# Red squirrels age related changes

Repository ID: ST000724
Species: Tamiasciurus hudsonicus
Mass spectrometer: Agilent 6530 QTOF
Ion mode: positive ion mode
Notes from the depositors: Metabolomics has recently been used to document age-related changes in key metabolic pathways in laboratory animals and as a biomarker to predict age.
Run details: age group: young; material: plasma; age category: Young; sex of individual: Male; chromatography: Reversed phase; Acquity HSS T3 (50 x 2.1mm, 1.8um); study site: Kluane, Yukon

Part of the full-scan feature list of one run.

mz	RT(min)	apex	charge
755.392	19.38	4.5e3	3
221.120	19.38	3.1e3	-
849.941	19.38	1.8e4	-
849.817	19.38	1.7e4	-
970.794	19.38	1.1e4	-
299.164	19.38	1.0e4	1
304.232	19.38	7.2e3	-
849.570	19.38	6.7e3	-
850.561	19.38	3.3e3	-
850.063	19.39	1.5e4	-
971.640	19.39	1.3e4	-
971.776	19.39	8.8e3	-
777.731	19.39	5.4e3	-
755.506	19.39	5.4e3	-
849.695	19.40	1.2e4	-
325.235	19.41	1.7e4	1
874.457	19.41	9.2e3	-
285.243	19.42	6.0e3	1
972.083	19.42	3.7e3	-
316.232	19.43	7.6e3	1
401.306	19.43	4.2e3	-
383.211	19.43	3.8e3	1
311.219	19.43	2.7e3	-
440.299	19.43	1.6e4	1
423.202	19.43	4.0e3	1
755.831	19.43	3.6e3	-
401.223	19.43	2.9e3	-
400.307	19.44	1.6e4	1
832.522	19.44	5.0e3	1
415.212	19.46	1.5e4	1
529.315	19.46	6.8e3	1
851.399	19.46	5.3e3	1
943.516	19.46	2.8e3	1
634.417	19.47	1.7e4	1
435.289	19.47	6.8e3	1
443.116	19.47	3.5e3	1
275.131	19.47	2.7e3	-
406.224	19.48	1.3e4	1
207.102	19.48	1.1e4	1
299.201	19.48	8.0e3	1
